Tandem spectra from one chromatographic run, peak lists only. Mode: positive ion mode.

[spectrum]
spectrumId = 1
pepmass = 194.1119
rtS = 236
Mass, norm. int.
98.9749, 5.3
100.9722, 4.9
107.0493, 26.8
110.9212, 6.0
111.0905, 7.3
133.0547, 6.6
134.0863, 5.7
135.0442, 100.0
136.0491, 5.2
138.0560, 5.3
147.9876, 7.1
152.9831, 7.9
160.0090, 4.9
174.9530, 7.1

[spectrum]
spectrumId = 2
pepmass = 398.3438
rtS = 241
Mass, norm. int.
82.9825, 8.7
98.0965, 11.1
167.0196, 9.1
208.9668, 9.3
211.0185, 10.0
214.9750, 9.1
248.9975, 9.5
278.9054, 8.9
283.9594, 12.4
293.0349, 9.8
294.2848, 8.9
312.9247, 12.6
335.0067, 8.9
398.3422, 100.0

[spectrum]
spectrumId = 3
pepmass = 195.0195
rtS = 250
Mass, norm. int.
84.9591, 10.5
98.9758, 11.3
107.0490, 57.1
131.0024, 7.6
134.9751, 7.9
135.0212, 6.4
135.0441, 100.0
136.0452, 9.5
140.9743, 6.7
161.9582, 7.3
169.9499, 8.9
179.0216, 6.7
183.0312, 7.5
192.9130, 7.8

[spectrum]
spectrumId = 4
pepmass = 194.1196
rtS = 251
Mass, norm. int.
79.0534, 8.3
94.0588, 8.5
107.0483, 41.9
123.0856, 7.3
125.9870, 8.5
131.0408, 8.8
135.0430, 100.0
136.0080, 7.3
136.0412, 6.6
140.9445, 8.1
149.9619, 9.2
170.9107, 7.9
173.9266, 9.0
194.1183, 7.5

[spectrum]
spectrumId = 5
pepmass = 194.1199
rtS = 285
Mass, norm. int.
91.0515, 12.8
94.0703, 12.3
95.0501, 10.9
98.9859, 9.7
107.0484, 51.0
116.9974, 8.7
121.0177, 9.5
131.0025, 8.1
135.0447, 100.0
136.0485, 9.1
148.0652, 9.7
157.9600, 7.7
178.9409, 7.9
194.1191, 12.5

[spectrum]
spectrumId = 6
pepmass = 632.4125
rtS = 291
Mass, norm. int.
355.2638, 100.0
356.2672, 29.2
357.2705, 3.8
373.2749, 21.2
374.2775, 6.1
410.2577, 3.3
431.2753, 11.8
447.2421, 17.0
448.2428, 5.3
465.2540, 21.1
466.2513, 5.5
483.2637, 6.8

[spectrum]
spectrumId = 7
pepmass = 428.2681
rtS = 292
Mass, norm. int.
147.1155, 3.8
213.1644, 4.5
245.1529, 6.9
337.2524, 3.4
355.2634, 100.0
356.2667, 26.4
357.2696, 4.6
373.2735, 5.7
411.2219, 3.9

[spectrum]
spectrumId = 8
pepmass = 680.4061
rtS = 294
Mass, norm. int.
355.2638, 100.0
356.2673, 25.8
373.2748, 37.5
374.2775, 12.9
410.2506, 5.7
410.7572, 8.5
437.2743, 9.2
447.2422, 13.1
448.2473, 5.1
465.2503, 11.5
466.2572, 8.3
623.9076, 6.2
632.9161, 4.7
651.8860, 6.1

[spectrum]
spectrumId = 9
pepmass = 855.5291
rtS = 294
Mass, norm. int.
348.7217, 4.5
355.2640, 8.3
430.2267, 4.2
431.2687, 9.8
447.2452, 17.9
448.2466, 10.4
453.2633, 11.9
465.2524, 39.9
467.2653, 4.9
483.2505, 4.3
484.2409, 4.1
523.3338, 4.1
652.3801, 5.1
855.5255, 100.0

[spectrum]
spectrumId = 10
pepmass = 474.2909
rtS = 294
Mass, norm. int.
159.1193, 5.8
355.2635, 100.0
356.2634, 26.9
357.2660, 5.8
373.2888, 6.9
410.2571, 10.2
429.2440, 7.6
431.2784, 83.2
432.2834, 37.5
433.2860, 6.2
437.2434, 7.8
447.2431, 32.0
465.2527, 70.2
466.2550, 26.0

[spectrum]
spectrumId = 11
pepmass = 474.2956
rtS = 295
Mass, norm. int.
199.1508, 6.8
245.1578, 7.8
337.2549, 8.6
355.2632, 84.0
356.2672, 19.8
357.2629, 9.3
417.2389, 8.5
431.2775, 100.0
432.2777, 23.4
447.2407, 37.2
448.2461, 19.5
449.2866, 10.4
465.2552, 76.8
466.2614, 14.2

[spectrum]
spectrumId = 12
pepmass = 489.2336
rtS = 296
Mass, norm. int.
253.1930, 16.5
355.2884, 14.6
429.2486, 29.5
431.2759, 42.9
432.2781, 36.7
433.2373, 19.0
447.2391, 70.8
448.2508, 25.0
453.2597, 30.6
454.2583, 30.6
465.2558, 100.0
466.2608, 22.0
483.2600, 21.1
489.2292, 20.7

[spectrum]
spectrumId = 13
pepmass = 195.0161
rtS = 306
Mass, norm. int.
83.9315, 4.9
84.9583, 11.2
98.9754, 4.3
107.0487, 42.0
107.9562, 4.0
109.9283, 3.3
110.9741, 6.7
112.9904, 4.5
135.0434, 100.0
136.0464, 14.1
149.0130, 6.0
150.8649, 5.2
174.9008, 6.8
184.8087, 5.2

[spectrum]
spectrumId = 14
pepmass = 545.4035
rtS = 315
Mass, norm. int.
107.9650, 7.8
168.9340, 8.3
188.9242, 9.6
235.9312, 9.4
242.9151, 8.0
342.9237, 8.0
376.9582, 11.6
426.3676, 8.9
435.9782, 9.1
471.1533, 10.9
474.8879, 7.6
475.9805, 8.7
477.0862, 7.6
545.4078, 100.0

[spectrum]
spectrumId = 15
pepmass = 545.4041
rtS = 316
Mass, norm. int.
109.0639, 6.8
122.9919, 7.3
131.0002, 6.8
140.9687, 8.4
220.9607, 11.8
228.9168, 7.5
254.2037, 8.9
270.1993, 7.5
283.1479, 9.9
297.1216, 7.2
310.8841, 6.7
359.1483, 7.3
395.8927, 7.0
545.4051, 100.0

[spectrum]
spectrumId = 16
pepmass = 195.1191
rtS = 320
Mass, norm. int.
79.0520, 7.4
91.0528, 7.8
98.0600, 17.9
105.0443, 7.6
107.0503, 51.3
110.0977, 9.7
120.0298, 9.3
128.0062, 8.5
131.0031, 6.8
135.0442, 100.0
137.0490, 15.3
152.0604, 12.3
166.0570, 6.4
180.0133, 6.4

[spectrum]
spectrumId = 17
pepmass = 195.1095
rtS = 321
Mass, norm. int.
79.0543, 5.0
97.9863, 8.1
98.0626, 8.1
107.0483, 51.7
108.0484, 11.0
110.0687, 9.2
114.0527, 7.9
119.0067, 11.2
124.1130, 7.1
131.0044, 6.2
135.0432, 100.0
141.0643, 8.3
149.1037, 7.1
164.9751, 11.9

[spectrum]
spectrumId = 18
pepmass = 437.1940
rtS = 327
Mass, norm. int.
84.0782, 7.5
86.0960, 7.9
140.9564, 9.4
156.9600, 7.5
158.9773, 7.3
228.8268, 7.7
231.9312, 14.4
244.1323, 9.8
284.1155, 9.6
293.9231, 6.7
323.0005, 6.9
387.1112, 7.9
401.2137, 7.3
437.1926, 100.0

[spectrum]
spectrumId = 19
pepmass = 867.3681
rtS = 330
Mass, norm. int.
158.9621, 4.6
226.9578, 5.5
232.9051, 4.8
302.2579, 4.4
329.1741, 5.9
341.1979, 4.9
437.1902, 8.1
453.1676, 100.0
454.1750, 22.1
455.1725, 24.5
456.1692, 6.2
508.2523, 4.2
672.3765, 5.5
795.0012, 4.5

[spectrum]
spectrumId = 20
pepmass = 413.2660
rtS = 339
Mass, norm. int.
107.0839, 12.9
119.0830, 11.6
133.0642, 9.6
134.9413, 6.8
135.0834, 8.8
160.9732, 10.1
162.9947, 5.6
189.9599, 9.9
212.9191, 9.3
230.8563, 10.1
257.0428, 9.3
329.1694, 13.4
413.2718, 100.0

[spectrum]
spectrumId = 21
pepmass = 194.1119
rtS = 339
Mass, norm. int.
79.0525, 10.2
84.9611, 3.2
97.9919, 4.8
98.0645, 5.2
105.0672, 4.3
107.0487, 20.1
122.0188, 5.3
135.0441, 100.0
137.1065, 3.9
149.0600, 4.5
149.9799, 4.2
150.9400, 7.0
192.1174, 6.2
194.1147, 15.3

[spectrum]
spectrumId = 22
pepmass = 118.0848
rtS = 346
Mass, norm. int.
75.9378, 13.0
75.9970, 12.2
76.9313, 16.6
77.0406, 13.7
78.9240, 13.0
78.9857, 37.0
84.9291, 14.0
88.0035, 12.7
91.0524, 25.1
92.9479, 9.8
95.0469, 27.2
96.9948, 94.6
103.0576, 11.4
118.0861, 100.0

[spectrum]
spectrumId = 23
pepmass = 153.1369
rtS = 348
Mass, norm. int.
81.0349, 10.7
82.0664, 8.4
96.0821, 9.4
97.9911, 9.4
98.9999, 5.2
102.9421, 8.6
124.0741, 8.1
125.1059, 26.1
153.1384, 100.0

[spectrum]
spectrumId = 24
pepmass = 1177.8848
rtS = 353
Mass, norm. int.
339.2685, 5.2
357.2786, 100.0
358.2820, 25.2
359.2851, 3.2
375.2892, 21.8
376.2925, 5.8
785.5910, 12.9
786.5955, 6.2

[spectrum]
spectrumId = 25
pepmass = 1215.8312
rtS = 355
Mass, norm. int.
431.2581, 4.9
437.2650, 4.4
823.5392, 100.0
824.5428, 52.8
825.5446, 14.9
829.5578, 10.4

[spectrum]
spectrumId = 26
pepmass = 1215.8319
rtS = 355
Mass, norm. int.
431.2551, 4.4
437.2657, 5.7
823.5381, 100.0
824.5423, 51.3
825.5456, 13.2
827.5392, 3.3
829.5535, 10.6

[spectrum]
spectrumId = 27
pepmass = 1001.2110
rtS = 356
Mass, norm. int.
357.2756, 12.4
358.2812, 4.5
599.4138, 4.8
608.4200, 100.0
608.9215, 65.4
609.4213, 27.7
609.9238, 10.3
823.5378, 7.3

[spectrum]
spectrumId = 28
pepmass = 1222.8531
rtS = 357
Mass, norm. int.
431.2462, 3.3
435.2480, 3.8
437.2647, 43.3
438.2657, 8.9
635.8776, 4.1
825.5469, 7.5
826.5393, 4.6
827.5394, 4.8
828.5242, 3.4
829.5566, 100.0
830.5629, 54.4
831.5594, 13.9
832.5673, 4.4

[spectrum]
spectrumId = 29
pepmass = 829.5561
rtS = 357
Mass, norm. int.
415.2804, 9.5
433.2870, 5.1
437.1938, 36.9
437.2641, 100.0
438.1998, 9.4
438.2704, 29.1
618.3782, 4.0
627.3998, 5.6
757.5101, 5.5
758.5238, 4.5
773.8755, 3.6
825.5402, 4.4
826.5533, 4.1
829.5562, 37.8

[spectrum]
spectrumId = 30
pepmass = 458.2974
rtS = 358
Mass, norm. int.
121.1012, 3.8
357.2830, 7.2
358.2811, 3.5
413.2022, 3.4
415.2799, 100.0
416.2847, 22.6
417.2869, 3.8
431.2596, 9.8
432.2517, 3.5
433.2920, 26.1
434.2957, 6.2
437.2715, 3.1
449.2585, 6.6
456.3030, 3.1

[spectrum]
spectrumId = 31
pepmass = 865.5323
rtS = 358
Mass, norm. int.
80.9481, 18.6
437.2692, 32.8
439.2729, 6.1
473.2419, 100.0
474.2439, 32.9
475.2362, 41.5
476.2403, 10.0
599.3392, 5.4
641.1681, 5.3
745.1946, 5.0
747.0963, 5.4
789.1171, 6.7
819.9416, 5.6
824.5403, 11.9

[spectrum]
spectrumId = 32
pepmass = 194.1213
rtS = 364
Mass, norm. int.
95.0502, 5.6
107.0471, 17.2
108.9586, 10.4
125.9485, 7.7
135.0446, 100.0
137.1655, 6.2
145.0999, 5.4
194.1216, 12.0

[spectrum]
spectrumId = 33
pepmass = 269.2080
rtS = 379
Mass, norm. int.
84.0415, 45.2
100.0724, 38.7
102.1270, 100.0
104.0136, 74.2
133.0735, 48.4
184.2045, 38.7
186.2232, 90.3
187.2267, 38.7
196.0833, 22.6
197.0695, 38.7
207.0295, 33.3
216.1183, 37.6
242.2514, 38.7
242.9224, 49.5

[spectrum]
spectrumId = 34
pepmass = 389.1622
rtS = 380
Mass, norm. int.
78.9831, 13.0
128.9538, 15.6
211.0234, 22.5
212.0250, 14.7
213.0209, 15.4
229.0355, 39.4
229.0683, 19.5
247.0465, 100.0
249.0455, 14.5
256.2591, 15.8
269.0491, 19.3
287.0571, 56.7
288.0646, 21.4
305.0645, 29.2

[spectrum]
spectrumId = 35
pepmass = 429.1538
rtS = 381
Mass, norm. int.
90.9742, 27.3
111.0418, 6.9
126.0896, 7.3
133.0138, 9.5
140.0433, 7.9
145.9050, 7.1
158.9652, 16.6
161.0636, 11.7
168.9334, 6.7
305.0094, 6.5
311.2973, 100.0
312.2990, 30.0
357.1950, 6.9
383.0703, 8.7

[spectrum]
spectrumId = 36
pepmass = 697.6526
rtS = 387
Mass, norm. int.
190.9401, 8.9
201.9540, 7.5
216.9296, 8.9
226.9485, 50.3
292.8754, 6.4
320.0653, 8.2
360.3243, 100.0
361.3280, 43.5
365.1340, 8.4
368.2228, 8.2
411.1269, 8.9
495.1612, 7.3
510.8605, 7.5
620.8870, 7.1

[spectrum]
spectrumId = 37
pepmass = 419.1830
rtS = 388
Mass, norm. int.
80.9481, 8.2
90.9771, 7.7
146.9835, 13.3
203.0462, 20.8
210.1560, 12.6
226.9574, 8.7
243.8552, 8.5
278.1476, 9.2
317.1225, 9.9
321.1405, 7.5
324.1192, 6.0
363.0114, 11.4
394.2953, 8.0
419.1855, 100.0

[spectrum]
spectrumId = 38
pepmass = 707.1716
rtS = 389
Mass, norm. int.
90.9758, 10.4
128.9555, 21.9
184.0701, 14.1
200.9504, 18.9
213.1090, 10.4
226.9522, 10.7
255.1403, 10.4
276.8987, 14.7
324.1271, 14.9
367.1653, 13.6
369.2074, 12.8
441.2941, 16.3
516.8524, 16.0
707.1667, 100.0

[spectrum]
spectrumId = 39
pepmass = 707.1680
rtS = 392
Mass, norm. int.
90.9772, 14.8
158.9641, 25.0
195.0991, 8.9
200.9569, 16.6
226.9515, 45.5
227.9459, 8.7
244.8464, 10.2
319.2365, 9.1
361.0145, 9.1
385.3123, 8.9
448.9203, 10.2
509.0041, 10.2
591.0645, 9.6
707.1627, 100.0

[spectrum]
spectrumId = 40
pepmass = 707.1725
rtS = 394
Mass, norm. int.
90.9743, 12.8
104.0551, 8.5
115.0785, 7.8
183.0432, 7.8
184.0731, 8.3
200.9495, 11.2
226.9513, 13.5
234.9133, 10.7
312.1291, 8.7
346.7884, 8.5
363.8593, 8.7
437.1889, 13.3
668.9907, 8.2
707.1644, 100.0

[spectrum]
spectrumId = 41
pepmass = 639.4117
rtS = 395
Mass, norm. int.
90.9764, 7.1
158.9642, 8.3
295.8633, 8.3
302.9435, 10.7
304.2061, 8.3
310.9292, 7.3
355.2519, 7.1
380.2308, 14.1
380.8633, 7.7
401.9552, 8.7
437.1939, 7.7
636.4023, 9.9
637.4489, 7.7
639.4074, 100.0

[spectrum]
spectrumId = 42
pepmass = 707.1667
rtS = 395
Mass, norm. int.
156.9926, 10.1
161.0993, 8.4
162.9985, 10.1
232.9108, 21.1
242.9422, 8.9
256.2607, 7.6
300.9934, 10.1
370.8959, 11.6
379.2500, 11.6
395.0936, 7.6
414.8223, 9.1
437.2014, 8.4
590.8535, 8.0
707.1643, 100.0

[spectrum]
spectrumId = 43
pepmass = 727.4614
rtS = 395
Mass, norm. int.
128.9535, 15.3
226.9526, 22.6
244.8510, 8.7
262.8553, 7.4
271.1313, 7.4
294.8610, 8.1
320.8618, 14.0
322.9398, 7.9
342.8881, 9.4
477.2056, 10.0
556.8745, 7.7
653.7379, 8.5
707.3895, 9.8
727.4607, 100.0

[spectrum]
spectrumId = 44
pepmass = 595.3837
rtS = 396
Mass, norm. int.
123.1171, 6.5
128.9556, 16.1
184.8876, 7.6
201.1499, 7.1
235.1285, 9.7
252.8791, 10.4
262.8654, 9.0
268.8618, 6.9
277.2186, 8.5
391.2167, 7.4
412.2699, 9.0
416.1914, 7.2
592.4125, 7.1
595.3826, 100.0

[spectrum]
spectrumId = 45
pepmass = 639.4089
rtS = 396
Mass, norm. int.
120.9870, 6.2
200.9609, 5.0
205.0452, 5.5
215.8285, 5.2
238.9320, 6.2
240.8490, 5.1
242.9347, 7.7
252.8816, 7.3
301.2128, 5.4
341.2086, 4.5
407.0403, 5.1
438.2720, 5.1
637.1290, 5.1
639.4067, 100.0

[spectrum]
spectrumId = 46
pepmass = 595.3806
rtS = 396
Mass, norm. int.
90.9774, 4.7
123.0756, 5.7
140.9618, 4.6
184.8893, 10.4
190.9234, 7.3
200.9505, 11.5
252.8805, 15.2
288.8477, 6.4
312.3305, 8.4
416.8913, 4.9
561.0163, 7.6
593.3790, 4.6
593.4445, 4.6
595.3840, 100.0

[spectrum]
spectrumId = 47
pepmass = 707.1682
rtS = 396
Mass, norm. int.
174.9534, 8.4
200.9528, 10.4
224.8836, 5.7
226.9511, 5.9
242.9372, 5.5
296.8669, 8.3
306.9434, 4.7
315.1943, 5.3
362.9368, 5.2
422.0315, 4.3
534.3450, 4.2
582.8809, 8.1
598.8647, 4.9
707.1669, 100.0

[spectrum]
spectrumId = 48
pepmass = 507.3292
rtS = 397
Mass, norm. int.
83.0615, 13.0
121.0653, 10.9
128.9603, 9.5
228.2280, 9.5
229.0393, 9.0
235.1344, 9.2
243.1158, 10.7
259.0598, 9.5
294.0043, 12.6
299.2051, 10.4
346.7998, 9.0
437.1905, 9.5
475.2573, 10.9
507.3346, 100.0

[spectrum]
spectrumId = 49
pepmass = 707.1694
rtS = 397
Mass, norm. int.
80.9480, 4.9
125.0006, 5.3
158.9647, 8.6
184.0666, 5.2
200.9532, 8.6
208.9279, 4.7
226.9536, 17.8
242.9313, 7.5
306.9828, 5.6
423.2241, 6.2
605.3433, 4.9
643.2711, 5.3
686.5377, 6.3
707.1639, 100.0

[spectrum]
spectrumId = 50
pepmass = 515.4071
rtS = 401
Mass, norm. int.
83.0597, 100.0
90.9782, 7.8
222.8801, 7.2
256.2644, 24.8
262.8713, 9.8
305.1681, 7.7
329.2099, 9.1
333.0319, 8.2
333.0692, 9.1
352.8343, 7.3
416.2887, 8.2
512.4996, 10.7
513.4185, 13.0
513.5074, 12.5

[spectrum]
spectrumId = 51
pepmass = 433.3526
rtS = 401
Mass, norm. int.
90.9758, 88.6
138.9873, 13.2
145.0116, 13.0
158.9646, 100.0
184.8906, 56.3
185.8859, 11.2
226.9549, 26.8
250.1546, 9.4
252.8744, 11.2
281.1470, 10.4
291.1945, 12.5
384.2188, 13.5
388.3180, 11.4
395.1841, 12.0

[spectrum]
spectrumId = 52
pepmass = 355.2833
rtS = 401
Mass, norm. int.
79.9845, 8.3
101.0417, 6.8
103.0225, 8.3
115.0559, 8.3
119.0529, 12.5
147.0867, 9.0
147.1179, 7.3
163.0328, 7.5
188.0781, 9.0
215.1804, 7.5
233.1533, 6.8
242.8474, 7.0
278.1890, 8.5
355.2809, 100.0

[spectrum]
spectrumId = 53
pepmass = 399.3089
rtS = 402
Mass, norm. int.
80.9467, 8.4
83.0862, 11.7
184.0738, 8.8
184.8847, 9.5
203.1080, 5.3
203.1404, 7.0
283.2638, 6.4
311.2942, 7.0
379.3312, 8.8
399.3098, 100.0

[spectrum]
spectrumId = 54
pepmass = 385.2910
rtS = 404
Mass, norm. int.
90.9756, 6.1
130.0494, 8.8
151.1531, 10.6
181.0855, 5.4
182.8967, 9.2
184.8898, 12.1
224.8903, 11.1
252.8672, 8.6
303.1618, 8.6
317.1961, 5.6
334.2508, 5.8
348.2425, 8.8
383.2745, 6.7
385.2919, 100.0

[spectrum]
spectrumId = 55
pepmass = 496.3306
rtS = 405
Mass, norm. int.
90.9765, 38.8
97.0994, 7.4
158.9628, 100.0
184.8931, 10.5
205.8694, 9.7
226.9490, 64.5
237.1085, 8.9
244.8495, 7.4
267.1207, 12.2
354.0893, 7.4
492.4441, 7.8
494.2657, 10.1
494.3380, 7.8
496.3285, 98.3

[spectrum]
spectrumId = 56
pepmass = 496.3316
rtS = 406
Mass, norm. int.
83.0602, 13.0
90.9765, 100.0
91.0555, 8.1
156.1460, 8.8
158.9626, 50.4
226.9515, 82.0
253.8745, 9.2
266.1219, 9.9
286.9911, 8.1
357.1490, 13.4
411.1580, 9.3
493.2588, 13.5
494.5776, 11.5
496.3342, 58.4

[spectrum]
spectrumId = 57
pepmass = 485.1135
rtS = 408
Mass, norm. int.
90.9767, 26.4
120.0809, 14.3
148.9827, 18.2
177.1186, 17.5
186.1249, 14.3
237.1192, 17.1
256.2684, 30.3
283.2658, 41.4
287.0146, 12.9
308.2077, 17.5
311.2993, 36.4
429.3607, 13.2
437.2690, 37.5
485.1139, 100.0

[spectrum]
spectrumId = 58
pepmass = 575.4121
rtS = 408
Mass, norm. int.
158.9617, 12.4
227.0976, 7.6
267.2717, 8.5
300.8019, 8.9
331.8594, 7.8
339.2279, 7.2
342.0774, 6.3
346.7743, 6.8
346.8009, 7.0
351.2066, 8.3
437.2595, 14.8
485.3466, 6.8
541.3636, 7.8
575.4131, 100.0

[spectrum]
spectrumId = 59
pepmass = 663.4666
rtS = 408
Mass, norm. int.
90.9767, 27.4
128.9502, 12.3
165.0534, 10.5
200.9523, 11.3
226.9546, 26.9
238.9472, 9.7
252.8772, 28.1
320.8626, 19.7
322.8635, 13.8
388.8515, 10.7
487.3730, 10.7
495.3209, 15.6
603.3339, 10.2
663.4642, 100.0

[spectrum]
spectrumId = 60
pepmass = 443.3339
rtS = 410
Mass, norm. int.
128.9526, 24.4
136.9817, 5.3
172.9819, 6.2
177.0925, 4.4
184.8895, 5.3
204.9866, 4.0
341.0247, 3.3
352.8390, 2.8
412.1853, 3.7
443.3324, 100.0

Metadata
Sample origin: Lactobacillus gasseri
Instrument: maXis
Sample: strain: Lactobacillus gasseri EX336960VC16; extract: methanol; medium: reinforced clostridial medium with bile salts; material: bacterial culture; time: 72 h anaerobic incubation; method: polar C18 reverse phase, positive ESI, maXis Q-ToF
Dataset: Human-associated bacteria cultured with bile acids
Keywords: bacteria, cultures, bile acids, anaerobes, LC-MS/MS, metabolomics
